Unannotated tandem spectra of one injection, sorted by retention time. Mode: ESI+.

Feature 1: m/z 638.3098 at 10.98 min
81.0723   7, 83.0842   7, 121.0281   16, 135.1072   7, 161.0883   8, 163.1489   13, 166.0465   10, 169.1230   9, 175.0419   10, 187.0407   12, 187.0813   9, 203.0705   35, 204.0750   14, 206.0620   7, 216.1043   13, 217.1183   8, 232.0985   93, 233.1001   7, 272.0606   10, 314.2090   7, 341.1110   7, 360.3153   10, 394.2353   55, 395.2426   15, 457.1485   7, 476.9480   7, 571.1168   13, 573.3024   8, 608.3624   7, 614.4053   7, 622.5999   8, 635.4881   11, 636.3504   9, 636.5045   8, 636.6027   8, 638.3082   100

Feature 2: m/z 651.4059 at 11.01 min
151.1145   3, 189.1171   4, 211.0640   3, 227.1769   3, 251.9348   3, 344.2212   3, 369.3076   3, 389.2669   22, 390.2014   3, 390.2698   5, 407.2751   67, 408.2139   4, 408.2805   26, 418.2510   3, 418.9261   3, 570.8032   3, 571.4107   4, 589.2968   3, 589.3423   8, 589.4104   89, 590.1055   3, 590.3984   17, 591.4321   5, 596.6786   4, 607.4167   100, 608.2419   4, 608.2860   4, 608.4250   45, 609.4073   6, 609.4380   7, 610.4352   5, 648.4500   5, 648.8876   4, 649.4605   4, 649.4893   6, 651.4127   96

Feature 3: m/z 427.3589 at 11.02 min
83.0849   5, 90.9746   5, 111.1174   7, 123.1181   14, 125.0593   5, 135.0820   10, 135.1058   5, 147.1151   8, 150.0677   7, 156.0903   5, 157.1002   11, 159.1136   7, 161.0897   5, 184.9414   6, 185.1101   7, 197.1264   12, 223.0840   5, 239.2025   6, 239.9658   6, 242.8478   7, 243.9999   7, 245.1858   6, 254.1994   6, 275.9439   5, 279.2076   6, 301.2664   7, 373.7728   7, 405.0940   6, 405.1973   6, 408.3618   8, 409.3547   6, 416.2155   7, 424.7618   6, 425.3358   10, 425.3741   19, 427.3573   100

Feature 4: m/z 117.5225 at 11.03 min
106.5217   100

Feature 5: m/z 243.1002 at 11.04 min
85.0980   9, 126.9672   11, 127.1488   9, 131.0430   7, 138.1399   8, 141.0569   13, 155.0780   9, 156.9893   10, 160.0866   6, 160.8783   13, 168.0611   16, 172.9745   5, 173.0601   14, 184.8849   10, 185.0605   8, 189.0227   6, 189.0556   41, 190.0592   13, 195.0495   10, 201.0548   20, 202.1350   11, 203.0720   9, 211.0530   9, 211.1031   12, 220.8667   12, 220.9062   10, 225.9130   14, 226.1846   9, 232.0735   12, 238.8827   8, 238.9234   14, 241.2615   8, 243.1034   100

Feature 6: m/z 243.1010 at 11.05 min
131.0443   82, 156.8895   67, 161.1134   77, 169.0582   36, 173.0635   100, 176.0430   31, 183.0780   95, 185.0692   56, 187.0432   72, 187.0762   56, 189.0560   64, 192.8862   51, 197.9882   49, 198.0667   36, 199.0346   59, 201.0514   59, 201.1291   72, 206.9723   77, 207.2578   31, 211.0774   38, 220.0166   56, 220.9086   38, 227.0676   54, 228.8960   49, 228.9313   79, 233.8947   28, 239.9171   87, 241.2355   77

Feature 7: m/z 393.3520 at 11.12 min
81.0685   17, 83.0849   100, 95.0846   3, 97.1001   8, 105.0702   3, 113.1302   3, 117.0726   3, 121.1013   4, 123.1115   4, 131.0826   7, 133.0996   3, 139.1454   21, 140.1494   6, 145.1040   9, 154.0219   4, 157.1013   10, 165.1746   3, 173.1311   4, 175.1556   4, 185.1280   3, 199.1457   9, 200.1516   3, 239.1778   6, 247.2408   2, 253.1925   17, 254.2212   3, 255.2059   4, 267.2096   3, 281.2283   4, 295.2448   9, 309.2557   8, 337.2854   3, 349.0603   3, 354.2776   3, 368.2783   3, 393.3519   95

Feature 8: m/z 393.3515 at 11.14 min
81.0676   10, 82.0721   4, 83.0841   85, 84.0867   3, 97.0994   11, 123.1164   9, 133.1018   7, 139.1463   18, 140.1498   5, 143.0851   4, 145.1030   6, 147.1174   6, 157.0983   9, 159.1101   6, 161.1306   3, 171.1186   3, 183.1160   4, 189.1604   3, 191.1817   3, 197.1279   3, 199.1475   3, 201.1644   5, 205.1884   3, 211.1490   6, 215.1779   4, 239.1740   5, 253.1969   17, 255.2141   3, 273.2689   4, 283.2355   4, 291.8326   3, 295.2375   10, 296.2386   3, 309.2617   11, 376.7558   3, 393.3503   100

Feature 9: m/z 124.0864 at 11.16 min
102.9405   1, 124.0865   100

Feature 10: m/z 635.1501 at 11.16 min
218.0968   1, 233.1208   1, 235.1359   2, 248.1408   2, 250.1550   7, 251.1625   1, 252.1737   1, 284.0498   1, 294.0756   1, 296.0611   1, 310.0726   2, 310.1087   12, 312.1117   1, 324.1021   1, 338.1037   33, 339.0669   1, 339.1084   7, 340.1159   4, 357.0672   1, 364.1537   1, 373.1174   1, 390.1340   1, 587.1183   1, 587.2560   18, 588.1681   1, 588.2614   9, 589.2628   5, 633.1497   100, 633.2997   36, 633.4911   1, 635.1516   44

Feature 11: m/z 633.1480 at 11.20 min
145.0914   6, 147.1174   8, 161.1265   7, 181.0870   7, 183.1032   8, 224.0357   6, 244.0637   7, 250.1581   15, 252.1716   17, 253.1780   6, 267.0493   9, 296.0646   10, 301.0681   6, 309.0970   7, 310.0725   7, 310.1077   64, 311.1067   8, 324.0864   8, 334.1804   6, 336.0823   8, 338.1014   84, 339.1027   17, 340.1128   27, 345.1448   7, 361.0208   6, 390.1272   9, 425.2398   6, 429.2661   6, 533.2082   8, 587.2599   24, 588.2656   10, 589.2695   100, 590.2684   26, 619.4565   6, 625.2849   6, 633.1480   60

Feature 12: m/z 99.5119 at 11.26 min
87.9988   37, 92.9476   16, 97.0104   100, 97.0306   14

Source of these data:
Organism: Citrus sinensis
MS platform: maXis 4G
Preparation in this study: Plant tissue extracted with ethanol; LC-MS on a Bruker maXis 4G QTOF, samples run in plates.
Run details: health: Survivor; strain: Ruby Red; hlb disease rating: 2.5; genotype: rootstock: 897 (Cleo x Flying Dragon Trifoliate); material: Roots
Title: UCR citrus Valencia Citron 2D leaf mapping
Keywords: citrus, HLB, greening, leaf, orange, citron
